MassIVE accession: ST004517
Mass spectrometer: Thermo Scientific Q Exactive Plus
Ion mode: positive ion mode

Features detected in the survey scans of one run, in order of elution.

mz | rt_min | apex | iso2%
285.1847 | 6.99 | 2.0e6 | -
313.0694 | 6.99 | 9.2e5 | -
303.1952 | 6.99 | 8.9e5 | -
569.3134 | 6.99 | 8.9e5 | -
283.0593 | 6.99 | 4.1e5 | -
592.3892 | 7.00 | 2.5e6 | 6
274.1697 | 7.00 | 6.3e5 | -
543.3003 | 7.00 | 5.1e5 | -
88.0757 | 7.02 | 2.9e6 | -
490.3215 | 7.02 | 1.5e6 | 5
579.1699 | 7.02 | 7.6e5 | -
111.0803 | 7.03 | 1.0e6 | -
266.1021 | 7.07 | 1.5e6 | -
446.2956 | 7.12 | 5.2e5 | -
561.3112 | 7.13 | 1.4e6 | 7
606.3687 | 7.13 | 1.1e6 | -
592.3170 | 7.14 | 1.2e6 | 6
416.2850 | 7.17 | 6.1e5 | -
336.1916 | 7.17 | 5.8e5 | -
443.2483 | 7.18 | 1.3e6 | -
488.3060 | 7.18 | 6.2e5 | -
289.1070 | 7.18 | 4.8e5 | -
474.2540 | 7.19 | 1.1e6 | -
307.1175 | 7.19 | 6.3e5 | -
217.1221 | 7.20 | 1.2e6 | -
433.2364 | 7.20 | 7.8e5 | -
312.2168 | 7.20 | 6.4e5 | -
313.2094 | 7.22 | 2.9e6 | -
636.4158 | 7.22 | 2.2e6 | 7
193.0495 | 7.22 | 6.2e5 | -
613.3400 | 7.22 | 5.7e5 | -
255.0863 | 7.22 | 4.5e5 | -
344.2542 | 7.23 | 5.3e5 | -
534.3477 | 7.26 | 9.2e5 | 6
430.2644 | 7.27 | 5.9e5 | -
394.1970 | 7.27 | 4.0e5 | -
88.0757 | 7.29 | 2.7e6 | -
313.0793 | 7.29 | 7.6e5 | -
245.0921 | 7.29 | 6.6e5 | -
273.0868 | 7.29 | 5.4e5 | -
336.1551 | 7.29 | 5.3e5 | -
130.0649 | 7.29 | 5.1e5 | -
342.2484 | 7.30 | 4.1e5 | -
320.1990 | 7.31 | 1.1e6 | -
311.6856 | 7.31 | 7.5e5 | -
356.2275 | 7.31 | 5.9e5 | -
303.1724 | 7.31 | 5.3e5 | -
605.3373 | 7.35 | 1.2e6 | 7
365.2330 | 7.35 | 7.5e5 | -
650.3949 | 7.35 | 5.3e5 | -
347.7143 | 7.35 | 4.1e5 | -
636.3432 | 7.37 | 1.2e6 | 8
490.3217 | 7.39 | 5.7e5 | -
356.1912 | 7.41 | 1.3e6 | -
635.3843 | 7.43 | 2.6e6 | 8
680.4419 | 7.43 | 2.0e6 | 7
305.0655 | 7.43 | 6.7e5 | -
349.2380 | 7.43 | 5.3e5 | -
657.3660 | 7.43 | 4.4e5 | -
337.6999 | 7.43 | 4.1e5 | -
460.3112 | 7.44 | 5.6e5 | -
316.1805 | 7.45 | 9.4e5 | -
324.6937 | 7.45 | 4.9e5 | -
487.2746 | 7.46 | 1.1e6 | -
206.0812 | 7.46 | 1.1e6 | -
532.3322 | 7.46 | 5.7e5 | -
518.2799 | 7.49 | 9.2e5 | -
578.3742 | 7.49 | 7.3e5 | -
131.0855 | 7.49 | 5.8e5 | -
296.2431 | 7.49 | 3.9e5 | -
251.1852 | 7.52 | 2.1e6 | -
336.1916 | 7.52 | 7.6e5 | -
387.2459 | 7.53 | 8.2e5 | -
369.7274 | 7.54 | 4.0e5 | -
333.6987 | 7.56 | 3.0e6 | -
325.1856 | 7.56 | 1.9e6 | -
649.3635 | 7.56 | 6.4e5 | -
474.2902 | 7.58 | 5.2e5 | -
680.3691 | 7.59 | 1.0e6 | 8
371.2509 | 7.62 | 2.5e6 | -
679.4100 | 7.62 | 1.4e6 | 7
724.4676 | 7.62 | 1.2e6 | -
386.2744 | 7.62 | 5.2e5 | -
359.7129 | 7.62 | 4.8e5 | -
534.3474 | 7.63 | 4.4e5 | -
338.1933 | 7.65 | 1.2e6 | -
435.0916 | 7.65 | 9.1e5 | -
346.7066 | 7.65 | 8.0e5 | -
303.0497 | 7.65 | 4.5e5 | -
349.2018 | 7.66 | 5.0e5 | -
237.0757 | 7.67 | 8.8e5 | -
299.1124 | 7.69 | 2.2e6 | 3
321.0943 | 7.69 | 8.7e5 | -
316.1390 | 7.69 | 7.2e5 | -
344.1702 | 7.69 | 6.8e5 | -
193.0494 | 7.69 | 5.8e5 | -
504.3371 | 7.69 | 4.1e5 | -
409.2590 | 7.70 | 7.9e5 | -
622.4001 | 7.70 | 5.1e5 | -
531.3004 | 7.71 | 1.1e6 | -
